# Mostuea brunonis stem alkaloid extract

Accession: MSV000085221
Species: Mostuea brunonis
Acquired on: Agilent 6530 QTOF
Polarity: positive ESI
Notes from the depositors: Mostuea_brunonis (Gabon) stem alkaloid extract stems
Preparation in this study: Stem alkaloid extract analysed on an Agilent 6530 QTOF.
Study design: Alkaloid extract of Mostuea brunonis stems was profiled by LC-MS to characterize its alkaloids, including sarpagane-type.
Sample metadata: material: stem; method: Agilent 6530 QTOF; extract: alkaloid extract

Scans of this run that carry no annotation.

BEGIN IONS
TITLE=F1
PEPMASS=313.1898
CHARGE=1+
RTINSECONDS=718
105.0692 4
108.0760 5
115.0478 17
117.0580 8
123.0735 5
132.0811 16
143.0652 5
146.0605 5
148.0733 5
154.1193 4
159.0648 12
160.0737 100
161.0749 26
162.0526 7
166.1206 4
174.0888 8
182.0568 5
212.1027 5
END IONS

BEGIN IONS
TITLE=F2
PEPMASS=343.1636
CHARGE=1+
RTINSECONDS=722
104.0483 62
106.0593 67
108.0797 100
115.0517 93
119.0705 61
126.0399 66
130.0672 54
131.0645 35
132.0422 33
140.0436 42
141.0673 52
152.0550 54
153.0552 93
166.0611 63
168.0723 40
196.0746 72
219.0900 39
245.1036 42
END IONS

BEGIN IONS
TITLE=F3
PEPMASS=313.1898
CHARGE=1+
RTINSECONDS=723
104.0526 4
115.0534 11
116.0603 5
117.0611 11
132.0787 18
133.0586 8
143.0717 7
146.0599 4
148.1055 7
154.1207 14
159.0675 5
160.0736 100
161.0770 18
174.0850 12
180.0804 4
196.0715 12
200.0600 4
212.1002 5
END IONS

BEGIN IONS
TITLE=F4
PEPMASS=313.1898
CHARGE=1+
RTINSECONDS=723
105.0675 21
115.0528 49
117.0556 100
118.0627 25
132.0794 42
133.0646 18
134.0594 10
134.0910 10
141.0518 13
142.0618 13
143.0702 17
146.0605 50
157.0421 11
159.0665 21
160.0753 86
171.0696 12
177.0646 11
224.1012 12
END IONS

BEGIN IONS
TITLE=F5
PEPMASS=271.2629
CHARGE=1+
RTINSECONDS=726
103.0783 94
107.0899 17
116.0587 40
117.0526 100
119.0821 20
121.0990 45
122.0682 41
142.9282 11
145.0647 42
166.0591 38
170.8524 24
181.0086 57
181.0700 13
187.0537 26
200.1107 24
212.9431 26
213.0364 17
221.0646 35
END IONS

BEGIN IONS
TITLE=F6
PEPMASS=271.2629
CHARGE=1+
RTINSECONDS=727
116.9262 28
128.0526 100
128.1123 18
136.9426 17
142.9365 13
155.0437 14
155.0742 9
158.8897 47
159.0075 8
208.9776 7
212.9399 35
213.0597 8
213.9359 7
215.9402 7
218.0957 49
218.1900 7
224.9487 8
228.0812 42
END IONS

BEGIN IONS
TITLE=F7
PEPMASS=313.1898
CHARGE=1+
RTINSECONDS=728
103.0505 9
104.0444 12
105.0608 7
115.0505 100
116.0508 9
117.0557 23
128.0568 8
130.0615 17
131.0545 14
132.0404 7
139.0523 9
140.0483 23
146.0590 10
159.0601 8
165.0547 10
166.0682 8
168.0743 7
199.0850 12
END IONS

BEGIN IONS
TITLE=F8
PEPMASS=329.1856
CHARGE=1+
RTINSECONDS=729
102.0459 40
107.0445 59
107.0705 22
115.0525 17
116.0476 50
117.0856 30
127.0445 16
128.0615 19
130.0598 100
133.0556 22
144.0809 18
146.0571 49
148.0455 21
158.0586 27
159.0647 17
184.0556 13
199.8758 30
247.7723 17
END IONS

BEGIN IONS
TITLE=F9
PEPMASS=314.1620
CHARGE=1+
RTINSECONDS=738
102.0404 31
103.0528 30
104.0484 51
108.0796 52
113.0333 24
115.0523 49
116.0456 47
122.0930 17
126.0416 23
127.0528 37
128.0507 100
130.0633 60
131.0699 26
140.0473 37
144.9394 23
154.0638 17
166.0634 40
178.0579 24
END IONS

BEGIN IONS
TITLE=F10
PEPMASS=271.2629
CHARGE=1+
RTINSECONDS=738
103.0746 47
103.1046 6
107.9253 5
141.9412 60
159.0995 100
168.9317 83
190.0632 13
190.1778 5
206.0963 25
212.9454 33
226.9244 5
232.0043 32
243.0828 12
264.2025 14
END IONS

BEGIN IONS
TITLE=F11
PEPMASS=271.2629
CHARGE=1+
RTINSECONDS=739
113.0340 37
120.9468 100
121.0035 10
121.1541 6
124.8575 12
142.9527 5
165.0609 24
165.1044 6
165.1839 6
193.0653 6
193.8884 8
213.0788 6
221.1073 21
221.1702 14
END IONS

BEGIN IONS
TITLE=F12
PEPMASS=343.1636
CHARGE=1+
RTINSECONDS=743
100.0736 8
108.0782 15
110.0925 7
111.0421 8
118.0622 9
122.0933 8
130.0617 16
132.0437 20
140.0672 17
146.0570 17
167.0651 9
168.0973 27
170.0565 10
182.1101 8
184.0703 10
285.1197 100
286.1231 21
314.1584 9
END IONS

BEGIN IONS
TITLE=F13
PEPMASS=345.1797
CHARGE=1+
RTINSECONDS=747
108.0726 8
111.0384 6
112.0695 6
130.0600 10
131.0661 7
132.0399 12
133.0474 8
140.0657 15
146.0577 16
152.1001 7
158.0571 8
168.0969 24
183.1111 6
184.0696 8
198.0504 6
285.1177 100
286.1221 24
314.1515 9
END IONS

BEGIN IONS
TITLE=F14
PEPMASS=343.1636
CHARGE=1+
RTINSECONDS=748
108.0760 22
110.0906 17
111.0421 14
118.0598 11
130.0614 26
132.0412 16
132.0718 10
133.0470 10
140.0661 16
146.0556 18
158.0558 15
167.0642 10
168.0961 30
170.0565 9
184.0720 10
285.1184 100
286.1227 26
314.1599 10
END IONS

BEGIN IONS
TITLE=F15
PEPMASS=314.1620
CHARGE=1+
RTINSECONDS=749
110.0919 67
115.0519 35
122.0910 52
130.0550 32
131.0611 57
132.0384 100
144.0762 96
145.0782 50
148.0683 60
156.0688 33
160.0762 38
167.0641 63
194.0870 32
197.0759 33
200.1329 36
209.1040 32
277.1194 36
285.1277 35
END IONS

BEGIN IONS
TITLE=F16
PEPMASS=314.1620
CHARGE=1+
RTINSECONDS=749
102.0400 25
103.0472 27
104.0452 34
110.0554 25
115.0485 100
116.0491 14
117.0718 21
118.0551 19
128.0474 65
129.0614 13
130.0642 25
140.0466 12
142.0614 13
154.0702 22
156.0724 15
168.0694 25
234.1005 15
270.1064 13
END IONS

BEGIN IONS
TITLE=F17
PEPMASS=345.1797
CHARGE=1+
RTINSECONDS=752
110.0616 16
110.0947 13
111.0399 14
111.0649 18
112.0727 24
118.0612 22
124.0704 21
129.0519 13
130.0596 15
132.0739 18
146.0552 26
158.0564 15
169.0988 15
170.0581 12
217.1281 16
228.1011 15
285.1196 100
286.1239 75
END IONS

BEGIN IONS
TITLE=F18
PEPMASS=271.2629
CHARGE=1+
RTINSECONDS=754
103.0515 26
103.0807 5
128.9928 20
141.9724 11
142.9341 100
143.0089 6
146.0506 13
166.0696 22
189.0612 26
202.0702 17
202.1108 8
205.0745 26
209.0836 15
214.9245 6
216.0703 7
241.0872 31
242.0921 55
242.1349 12
END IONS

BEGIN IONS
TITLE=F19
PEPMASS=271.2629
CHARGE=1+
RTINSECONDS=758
103.0794 30
104.0764 79
104.1100 23
111.0778 26
125.9276 29
147.0351 21
156.0786 70
176.0687 65
176.1149 22
190.0828 32
204.0767 25
205.2310 22
211.9407 30
218.0922 38
228.9438 39
246.1344 100
256.1082 59
257.0968 65
END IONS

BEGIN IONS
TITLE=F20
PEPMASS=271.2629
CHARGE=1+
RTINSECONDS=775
113.0495 29
162.0455 29
167.0702 35
175.0392 33
176.0545 46
178.0696 38
187.0460 64
188.0520 52
189.0699 53
200.0559 48
201.0651 29
202.0768 69
214.0629 69
215.0618 62
216.0759 25
226.0543 64
228.0803 100
257.0709 29
END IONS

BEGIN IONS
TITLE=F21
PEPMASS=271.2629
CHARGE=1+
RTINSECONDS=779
121.0954 37
129.0668 34
129.9902 47
130.0169 22
142.9377 24
154.0615 57
154.0955 15
165.0720 31
166.0658 20
204.0915 54
215.0657 75
216.0847 17
217.0937 15
219.0882 43
230.0900 70
231.0936 44
231.1193 26
237.9398 100
END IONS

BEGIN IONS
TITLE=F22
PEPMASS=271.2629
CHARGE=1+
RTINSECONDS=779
128.0629 47
130.9532 31
164.0436 28
167.0371 32
168.9392 45
177.0675 35
179.0779 29
189.0540 32
190.0600 37
202.0730 49
203.0741 29
204.0770 68
216.0710 76
228.0707 43
229.0824 100
230.0885 63
242.0899 30
243.0793 32
END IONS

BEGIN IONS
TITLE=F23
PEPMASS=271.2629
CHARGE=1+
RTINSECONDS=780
116.9225 27
127.0329 32
140.0152 93
152.0597 81
186.0402 34
187.0490 81
200.0578 20
201.0706 17
202.0769 79
203.0705 68
214.0632 28
215.0678 20
216.0792 22
217.0710 25
228.0785 100
238.0555 24
240.0754 36
250.0522 17
END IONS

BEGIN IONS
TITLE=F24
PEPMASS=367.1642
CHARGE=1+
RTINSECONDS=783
128.0528 48
129.0634 36
130.0654 37
144.0817 25
154.0628 32
167.0687 49
168.0691 44
180.0770 33
183.0869 100
184.0933 27
192.0753 57
194.0922 29
204.0777 32
205.0835 40
206.0942 42
207.0856 26
218.0921 29
231.1012 25
END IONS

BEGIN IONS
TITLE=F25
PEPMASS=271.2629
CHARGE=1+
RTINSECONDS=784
120.0708 28
139.0278 17
167.0693 38
167.1211 12
168.8856 7
179.0627 34
197.0706 8
198.9989 100
199.0687 8
199.1311 7
205.0854 26
210.9267 41
217.0810 57
228.8989 9
232.8543 9
245.1097 11
247.1326 7
258.1314 8
END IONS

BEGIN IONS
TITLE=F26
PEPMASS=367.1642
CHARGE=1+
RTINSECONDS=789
110.0577 20
130.0639 42
144.0786 17
152.0693 16
156.0780 28
160.0711 17
165.0774 26
168.0724 29
172.0748 24
178.0766 16
180.0847 21
181.0747 23
183.0888 100
192.0749 16
194.0771 54
220.0981 17
230.0891 23
249.1067 15
END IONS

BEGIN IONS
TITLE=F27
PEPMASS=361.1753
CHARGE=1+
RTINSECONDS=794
148.0391 8
149.0506 11
162.0484 9
175.0582 8
176.0615 8
178.0457 7
178.0741 8
181.0766 8
185.0677 13
186.0497 24
190.0408 7
200.0647 13
201.0646 9
215.0763 15
216.0850 10
267.1387 8
301.1173 100
302.1180 26
END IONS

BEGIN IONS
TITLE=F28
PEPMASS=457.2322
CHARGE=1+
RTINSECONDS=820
105.0698 3
115.0538 5
116.0555 3
117.0587 2
132.0811 4
133.0829 2
134.0947 2
136.1104 15
146.0604 5
148.1129 13
160.0747 100
160.1877 2
161.0791 18
162.0873 4
174.0878 3
295.1815 8
296.1804 2
457.2292 3
END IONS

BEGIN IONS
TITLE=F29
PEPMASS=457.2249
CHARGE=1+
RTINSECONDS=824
105.0587 3
115.0440 4
117.0566 2
132.0690 3
136.0998 21
137.1040 3
146.0460 3
148.1003 9
149.1040 3
160.0632 100
160.1797 2
161.0669 19
295.1690 6
457.2243 4
END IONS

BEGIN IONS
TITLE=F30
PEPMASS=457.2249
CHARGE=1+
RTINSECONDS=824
105.0576 8
115.0429 34
116.0444 4
117.0490 11
118.0502 3
131.0617 3
132.0694 24
133.0647 6
134.0441 4
136.1003 15
142.0529 4
146.0514 8
148.0989 7
159.0534 5
160.0633 100
161.0680 15
162.0763 3
174.0771 5
END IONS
